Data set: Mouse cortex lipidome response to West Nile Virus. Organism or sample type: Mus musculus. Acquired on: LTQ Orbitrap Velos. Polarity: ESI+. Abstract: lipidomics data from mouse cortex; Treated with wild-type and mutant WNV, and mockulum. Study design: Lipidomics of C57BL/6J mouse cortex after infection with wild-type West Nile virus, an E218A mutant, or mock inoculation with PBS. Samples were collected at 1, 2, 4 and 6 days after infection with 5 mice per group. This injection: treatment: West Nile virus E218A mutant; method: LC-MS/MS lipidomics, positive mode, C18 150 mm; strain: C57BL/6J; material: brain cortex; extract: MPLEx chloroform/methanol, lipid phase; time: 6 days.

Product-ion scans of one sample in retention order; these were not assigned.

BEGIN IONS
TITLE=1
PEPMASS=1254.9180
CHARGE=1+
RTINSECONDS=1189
1237.741 100
349.235 14
581.638 10
639.548 9
465.405 9
871.714 8
1203.020 8
621.459 8
929.794 7
1194.842 7
273.102 7
885.352 7
462.517 6
1238.453 6
407.314 6
425.259 4
1180.161 4
1220.112 4
1166.690 4
1169.646 4
813.501 4
779.360 3
715.449 3
1165.924 3
577.098 3
724.597 3
END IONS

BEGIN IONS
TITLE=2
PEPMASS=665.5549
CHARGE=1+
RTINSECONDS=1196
194.115 100
184.073 64
180.099 43
164.920 39
352.245 32
223.118 29
115.075 20
224.125 12
336.251 11
185.077 10
350.229 9
415.113 9
261.219 7
313.120 7
161.134 6
437.111 6
163.147 5
106.860 5
122.848 5
409.781 5
220.130 5
174.120 5
167.173 5
545.044 5
263.886 4
END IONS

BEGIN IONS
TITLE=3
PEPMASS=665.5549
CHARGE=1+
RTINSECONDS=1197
605.353 100
609.637 47
582.036 39
325.197 34
364.243 32
465.570 29
539.616 26
633.397 22
624.608 21
547.530 21
342.197 20
511.193 18
623.247 18
552.658 17
517.305 15
567.421 14
541.401 14
607.629 14
341.350 13
469.351 11
414.915 10
382.037 7
END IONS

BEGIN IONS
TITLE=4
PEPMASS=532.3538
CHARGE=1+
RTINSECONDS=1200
487.276 100
514.424 40
431.241 24
488.040 7
391.423 5
END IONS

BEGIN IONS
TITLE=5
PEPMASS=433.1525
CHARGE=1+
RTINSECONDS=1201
377.044 100
335.155 52
320.987 42
279.065 28
215.075 10
244.917 9
222.995 7
271.182 7
416.396 6
322.873 5
158.976 3
END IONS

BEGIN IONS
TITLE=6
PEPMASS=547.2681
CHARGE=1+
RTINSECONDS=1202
491.197 100
529.443 38
221.007 31
528.733 18
530.395 14
502.426 13
339.333 13
490.400 8
489.515 8
486.413 8
484.396 6
233.196 5
164.912 5
513.485 5
483.425 5
195.188 5
485.419 5
280.274 5
537.956 5
477.164 4
503.509 4
487.338 3
340.351 3
532.508 3
222.123 3
323.089 3
END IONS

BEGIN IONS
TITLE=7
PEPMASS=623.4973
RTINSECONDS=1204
184.073 100
185.077 16
128.953 9
373.235 6
341.305 6
283.018 6
443.253 5
499.336 4
279.231 3
142.158 3
END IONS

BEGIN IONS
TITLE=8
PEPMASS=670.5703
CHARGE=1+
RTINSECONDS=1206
652.706 100
420.238 92
526.074 90
611.520 90
582.307 71
547.468 58
421.212 55
485.355 46
612.163 44
419.408 43
449.516 41
572.703 38
530.377 32
653.315 31
208.235 30
508.435 28
642.286 27
487.444 25
503.739 23
375.191 22
539.161 19
548.439 18
609.124 18
172.150 17
626.541 15
180.928 15
330.238 15
514.279 14
END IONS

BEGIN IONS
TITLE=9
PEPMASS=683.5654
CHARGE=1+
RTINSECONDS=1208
625.536 100
294.211 84
172.077 25
316.187 25
210.085 23
624.703 20
296.232 17
354.300 15
280.208 14
277.171 13
386.309 13
276.201 12
607.555 11
193.081 9
292.276 8
170.170 6
228.214 5
312.271 5
293.208 5
369.285 5
194.972 4
259.255 4
626.289 4
328.246 4
279.231 3
623.446 3
END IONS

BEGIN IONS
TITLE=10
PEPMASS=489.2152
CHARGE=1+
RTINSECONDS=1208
433.141 100
377.084 40
434.211 5
END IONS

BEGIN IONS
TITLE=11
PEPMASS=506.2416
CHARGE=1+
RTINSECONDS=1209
365.304 100
461.083 15
305.267 12
110.060 10
108.044 9
447.274 9
479.088 8
104.108 8
360.361 8
304.264 8
120.992 6
302.243 6
106.875 6
184.067 5
212.236 5
194.809 5
193.922 5
137.158 5
261.974 5
END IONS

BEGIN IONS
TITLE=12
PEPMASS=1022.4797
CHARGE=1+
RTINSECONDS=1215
935.543 100
902.533 72
978.562 49
1004.847 45
980.545 42
937.641 38
989.750 35
963.614 35
936.571 31
845.411 30
944.346 29
772.661 28
689.567 27
962.414 23
1003.513 21
837.754 20
547.468 20
966.955 20
540.353 19
523.470 18
298.742 18
946.551 18
616.469 17
898.695 17
738.195 17
941.808 16
985.729 16
756.289 14
END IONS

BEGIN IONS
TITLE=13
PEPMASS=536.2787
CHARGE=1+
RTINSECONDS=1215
435.158 100
434.156 42
299.061 40
379.096 34
378.094 26
281.050 26
149.045 26
184.073 25
415.035 12
344.975 10
377.090 7
323.032 7
167.055 7
322.032 6
221.084 6
433.152 6
244.997 5
359.027 4
321.027 3
247.002 3
223.064 3
END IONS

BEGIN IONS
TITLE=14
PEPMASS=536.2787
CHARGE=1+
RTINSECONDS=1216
435.105 100
519.239 51
434.178 45
480.297 31
491.245 25
518.561 22
503.154 20
433.348 8
184.003 8
281.019 7
495.027 5
517.421 5
407.312 4
149.017 3
534.177 3
END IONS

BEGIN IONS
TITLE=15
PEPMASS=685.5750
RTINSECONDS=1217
627.563 100
430.109 55
429.080 40
296.237 39
609.566 38
626.424 27
355.215 26
277.129 24
356.210 24
294.132 22
667.427 20
276.291 20
172.124 20
298.342 19
282.244 18
642.348 17
295.151 16
435.046 15
341.173 14
629.257 13
316.101 13
210.170 12
280.303 11
587.665 10
193.069 10
599.963 10
509.333 10
245.220 9
END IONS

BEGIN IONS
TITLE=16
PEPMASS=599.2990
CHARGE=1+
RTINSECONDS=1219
543.199 100
269.298 93
313.340 87
558.000 52
302.029 47
580.564 31
414.341 28
501.492 27
450.527 27
474.493 26
343.345 22
415.144 20
538.258 20
416.683 20
475.485 18
333.262 16
145.027 16
219.175 16
268.028 15
230.204 13
215.125 13
458.389 12
198.863 12
407.414 7
581.537 6
END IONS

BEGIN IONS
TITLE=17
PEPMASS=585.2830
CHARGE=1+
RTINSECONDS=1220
576.376 100
567.442 68
568.363 58
540.365 26
339.316 24
539.545 19
566.670 16
521.617 15
477.452 15
577.013 14
500.011 13
527.422 13
555.009 11
503.413 9
306.176 9
391.985 8
444.345 7
525.359 6
399.220 6
393.889 6
553.376 5
257.287 5
561.853 5
522.587 5
504.273 5
528.334 5
549.473 5
487.427 4
END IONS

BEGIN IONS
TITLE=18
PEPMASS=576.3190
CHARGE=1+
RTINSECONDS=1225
119.085 100
133.064 14
263.127 12
95.085 5
273.179 5
END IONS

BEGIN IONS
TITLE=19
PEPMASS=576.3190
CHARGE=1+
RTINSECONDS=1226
531.302 100
558.555 91
557.551 39
559.603 22
539.467 14
435.333 13
540.523 13
532.184 12
541.705 11
478.518 11
491.165 10
474.799 10
518.437 9
437.191 9
476.352 9
479.676 8
411.194 8
516.382 8
305.859 8
313.385 8
515.296 7
397.359 7
404.189 6
311.199 6
447.087 6
365.784 6
567.101 6
432.843 6
END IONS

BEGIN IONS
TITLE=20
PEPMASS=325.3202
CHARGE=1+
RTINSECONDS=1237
280.196 100
307.328 35
253.167 32
325.317 12
308.169 10
199.049 9
157.144 7
267.173 5
177.106 5
109.108 5
269.069 5
233.176 4
173.031 4
251.134 4
245.274 4
248.162 4
156.129 3
289.349 3
END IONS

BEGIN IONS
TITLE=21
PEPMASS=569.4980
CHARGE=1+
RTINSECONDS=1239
170.154 100
171.157 36
340.303 26
339.300 22
465.234 7
483.245 4
END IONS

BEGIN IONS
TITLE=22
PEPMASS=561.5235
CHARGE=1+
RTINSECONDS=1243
281.205 100
282.203 59
280.223 48
365.330 43
264.248 24
364.309 17
543.440 15
263.250 13
501.414 12
247.280 11
461.318 10
265.205 9
544.360 8
488.358 6
448.139 6
463.429 5
519.520 5
550.559 5
245.187 4
503.360 4
451.160 4
181.119 4
518.290 4
195.037 3
END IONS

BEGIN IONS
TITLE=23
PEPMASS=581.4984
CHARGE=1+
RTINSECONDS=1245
184.073 100
320.242 51
302.230 26
314.276 25
393.084 21
525.178 18
440.344 13
337.022 13
185.077 12
526.186 9
313.274 9
322.929 8
123.041 8
262.261 7
170.017 7
147.115 7
95.025 7
467.671 7
194.007 7
109.850 7
90.081 6
284.131 6
215.761 6
END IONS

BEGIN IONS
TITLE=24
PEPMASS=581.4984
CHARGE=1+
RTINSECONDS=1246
563.384 100
440.422 56
521.379 32
525.239 25
314.291 24
302.032 23
451.446 17
435.384 16
507.542 15
493.477 15
537.389 14
564.478 13
347.327 13
441.251 11
184.087 11
549.375 10
152.113 10
538.513 9
337.267 9
391.132 9
522.454 9
449.484 9
365.396 8
293.193 8
465.430 7
526.244 7
439.287 7
455.195 7
END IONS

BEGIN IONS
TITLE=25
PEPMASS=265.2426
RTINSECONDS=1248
247.216 100
209.188 11
151.115 10
245.176 10
149.136 7
189.156 7
150.125 6
96.112 6
234.131 6
164.140 5
222.220 5
190.165 5
123.108 5
128.029 4
135.158 4
175.055 4
152.090 3
217.227 3
END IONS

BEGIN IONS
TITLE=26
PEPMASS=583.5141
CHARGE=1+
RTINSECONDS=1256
473.144 100
442.323 62
133.085 35
465.230 23
219.175 18
175.060 17
177.112 13
342.307 13
142.026 10
266.978 9
195.098 8
343.298 7
341.304 6
117.090 6
123.043 6
212.068 6
210.946 6
280.249 6
335.190 6
246.220 6
123.118 5
316.929 5
150.110 5
166.947 5
517.380 5
144.892 5
93.970 5
426.746 4
END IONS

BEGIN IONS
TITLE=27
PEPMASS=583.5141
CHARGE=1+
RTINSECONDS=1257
442.353 100
565.368 97
443.416 43
473.171 33
523.370 26
341.346 21
441.487 18
577.795 18
509.492 18
502.783 16
219.280 15
476.732 14
566.420 13
349.948 12
303.228 11
304.241 10
556.327 10
267.095 10
287.237 9
365.868 9
339.310 8
498.242 8
451.429 8
453.368 8
562.916 7
574.721 7
465.273 6
142.035 6
END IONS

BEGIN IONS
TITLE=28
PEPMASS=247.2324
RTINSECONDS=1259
148.089 100
119.036 38
164.110 31
END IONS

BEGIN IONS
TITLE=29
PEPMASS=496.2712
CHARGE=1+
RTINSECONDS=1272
353.393 100
479.484 16
438.285 15
451.358 15
440.433 12
397.963 12
333.214 9
321.174 8
268.332 8
478.366 8
210.967 6
154.950 6
267.009 6
237.085 6
214.054 6
435.262 5
385.268 5
239.249 4
482.977 4
END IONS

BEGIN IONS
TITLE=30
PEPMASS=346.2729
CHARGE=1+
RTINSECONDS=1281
329.235 100
215.175 48
283.127 40
161.044 39
189.148 38
175.172 36
133.025 36
187.109 36
201.156 35
135.043 34
207.130 28
223.182 22
171.021 21
328.389 20
145.119 18
229.284 18
311.334 17
269.239 17
179.122 17
165.195 16
173.175 15
137.146 14
227.194 14
163.014 13
147.060 13
231.182 12
159.103 12
211.100 12
END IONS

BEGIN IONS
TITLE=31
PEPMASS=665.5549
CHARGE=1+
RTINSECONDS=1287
184.073 100
194.114 15
185.077 11
145.104 8
115.075 8
341.302 7
108.117 7
170.848 7
266.860 7
414.359 6
267.797 6
163.015 6
268.910 6
116.924 6
112.883 6
113.096 6
128.960 6
END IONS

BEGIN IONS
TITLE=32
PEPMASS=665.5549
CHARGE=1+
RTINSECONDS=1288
647.485 100
609.506 81
425.325 75
326.173 63
524.420 51
589.491 49
656.687 47
294.013 43
622.523 42
620.366 40
545.294 39
504.535 37
547.399 35
323.110 35
477.387 33
427.189 31
648.552 29
278.204 27
580.196 27
333.180 26
362.161 24
279.318 23
542.365 23
606.463 23
352.284 23
195.019 18
603.501 18
185.163 18
END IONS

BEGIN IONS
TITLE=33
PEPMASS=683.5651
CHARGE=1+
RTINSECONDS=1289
625.589 100
665.438 65
596.369 44
585.554 38
391.288 23
598.374 21
296.277 17
260.246 15
498.452 15
342.326 14
542.491 14
607.528 13
397.040 13
288.931 12
572.456 11
647.611 11
496.372 10
599.371 10
346.341 9
553.069 9
567.261 9
666.570 8
639.537 8
184.084 8
416.432 8
586.389 8
422.345 8
560.266 8
END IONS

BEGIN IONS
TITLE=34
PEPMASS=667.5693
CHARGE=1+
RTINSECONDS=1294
649.500 100
609.719 60
296.229 48
526.516 42
624.361 39
582.386 33
259.087 32
607.179 31
631.199 27
591.748 26
525.548 23
313.220 21
239.047 21
623.269 21
445.144 19
608.392 19
631.847 18
277.028 17
254.182 17
329.378 16
294.254 15
473.283 15
341.126 14
528.274 14
638.434 13
364.326 13
605.356 13
395.372 13
END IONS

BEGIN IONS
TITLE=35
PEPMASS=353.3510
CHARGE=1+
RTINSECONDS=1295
335.378 100
336.395 38
297.172 13
279.265 13
317.329 12
283.214 7
307.254 5
221.169 5
301.315 4
209.025 4
167.089 4
125.151 3
139.156 3
241.950 3
END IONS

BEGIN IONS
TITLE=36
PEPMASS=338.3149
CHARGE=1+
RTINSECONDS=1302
321.351 100
303.281 41
320.399 31
302.223 25
285.291 19
275.309 14
293.251 10
264.290 10
221.276 7
254.209 7
109.068 7
212.109 7
267.331 6
280.322 6
192.090 6
226.166 5
242.177 5
193.181 5
181.105 4
232.997 4
201.135 4
209.212 4
163.185 3
235.068 3
END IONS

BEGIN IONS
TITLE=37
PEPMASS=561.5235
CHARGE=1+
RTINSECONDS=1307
282.260 100
281.297 99
543.661 96
280.227 50
544.524 31
406.461 25
525.653 24
517.283 24
545.697 23
503.126 21
264.207 19
476.310 19
355.220 15
485.539 15
438.314 14
378.098 14
501.384 13
488.480 12
332.305 11
529.632 11
463.544 10
515.373 10
526.466 9
534.727 9
295.240 9
283.312 8
313.370 8
479.222 8
END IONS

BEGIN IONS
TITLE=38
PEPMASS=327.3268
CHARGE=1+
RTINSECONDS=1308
250.985 100
292.286 96
310.282 72
269.037 35
309.205 33
300.307 33
274.301 24
174.966 23
253.210 20
325.193 20
213.109 20
267.105 20
285.235 17
282.181 15
124.999 13
263.042 12
299.245 11
199.165 11
255.147 8
217.238 7
173.041 7
143.068 7
283.210 5
END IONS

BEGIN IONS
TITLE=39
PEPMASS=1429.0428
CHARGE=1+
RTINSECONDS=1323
1411.999 100
697.580 37
523.497 37
755.549 33
1410.810 31
1323.826 25
1341.875 23
465.395 20
1145.642 19
349.079 19
1342.676 17
1376.340 15
1260.020 14
1045.998 12
1177.833 11
1343.757 11
505.253 10
1276.907 10
1257.745 9
813.632 9
581.187 8
1394.092 8
1377.329 7
929.449 7
664.228 6
1184.826 6
1086.584 6
988.813 6
END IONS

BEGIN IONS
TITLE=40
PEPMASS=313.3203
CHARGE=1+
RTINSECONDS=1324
295.284 100
183.088 49
239.062 38
257.164 28
147.060 24
269.154 19
85.117 19
205.183 17
241.266 15
129.066 14
253.315 12
296.183 12
169.036 11
225.276 11
254.203 11
111.050 10
181.232 9
229.063 9
109.082 9
310.364 9
277.162 8
262.111 8
221.018 8
177.068 7
240.283 7
161.104 6
281.244 6
187.030 6
END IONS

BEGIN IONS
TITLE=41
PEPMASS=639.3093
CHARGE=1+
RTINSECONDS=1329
583.248 100
527.186 34
582.246 22
526.183 16
639.311 14
394.089 8
395.091 7
393.085 5
338.027 3
471.123 3
337.023 3
END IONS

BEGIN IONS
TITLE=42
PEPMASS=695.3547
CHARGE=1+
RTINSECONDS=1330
678.527 100
659.385 67
679.447 66
608.815 46
430.181 34
535.469 30
511.469 27
598.523 23
636.568 22
677.308 16
637.810 14
653.531 13
472.416 10
468.383 10
272.095 7
END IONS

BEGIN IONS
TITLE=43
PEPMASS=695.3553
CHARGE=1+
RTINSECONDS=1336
667.792 100
184.160 69
291.190 65
621.323 58
653.263 39
END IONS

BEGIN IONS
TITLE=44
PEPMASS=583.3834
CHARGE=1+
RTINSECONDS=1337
527.185 100
394.089 37
395.091 36
338.026 31
339.028 29
526.182 27
337.023 26
471.123 24
393.085 17
470.120 14
147.117 9
239.046 7
148.120 7
240.049 5
525.175 3
END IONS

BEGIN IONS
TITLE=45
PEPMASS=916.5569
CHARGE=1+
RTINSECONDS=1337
581.241 100
525.178 58
393.085 27
337.023 19
469.113 10
637.299 8
147.116 5
239.045 4
END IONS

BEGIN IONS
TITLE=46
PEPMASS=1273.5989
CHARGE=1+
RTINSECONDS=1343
637.290 100
581.271 42
525.188 15
END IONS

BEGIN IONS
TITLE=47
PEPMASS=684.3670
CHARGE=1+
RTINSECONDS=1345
583.248 100
639.310 52
582.245 37
525.165 12
527.189 11
526.182 8
581.231 5
638.307 5
END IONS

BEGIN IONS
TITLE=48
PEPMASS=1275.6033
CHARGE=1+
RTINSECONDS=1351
638.350 100
637.375 83
639.378 54
582.334 35
581.284 26
583.385 25
525.251 17
526.223 12
527.263 8
639.994 4
END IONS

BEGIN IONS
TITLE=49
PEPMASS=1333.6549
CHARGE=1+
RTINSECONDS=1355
862.708 100
1318.036 99
1257.749 87
856.885 86
1003.485 83
1273.766 72
1192.913 72
1042.805 66
1315.747 51
696.464 33
1302.155 19
END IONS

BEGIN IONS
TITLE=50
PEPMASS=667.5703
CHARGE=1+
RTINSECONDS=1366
649.468 100
533.880 78
581.444 77
364.302 75
610.496 68
328.102 61
183.999 52
138.991 48
312.068 44
650.466 41
527.450 38
375.049 37
342.231 35
494.131 33
402.274 33
310.938 32
545.615 31
496.357 30
495.357 30
623.155 25
482.496 24
636.501 23
368.238 23
556.390 23
582.859 22
360.775 21
341.240 20
565.222 19
END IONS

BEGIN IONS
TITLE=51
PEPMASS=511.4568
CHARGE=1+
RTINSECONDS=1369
493.405 100
230.204 47
494.252 36
207.088 29
451.344 28
227.112 22
466.330 20
358.978 14
383.184 14
424.307 12
251.236 12
382.406 11
199.080 11
267.315 9
455.461 9
475.273 9
318.953 9
397.371 8
316.368 8
421.447 8
220.015 7
245.183 6
248.109 6
369.226 5
331.214 4
349.414 4
164.970 4
482.045 4
END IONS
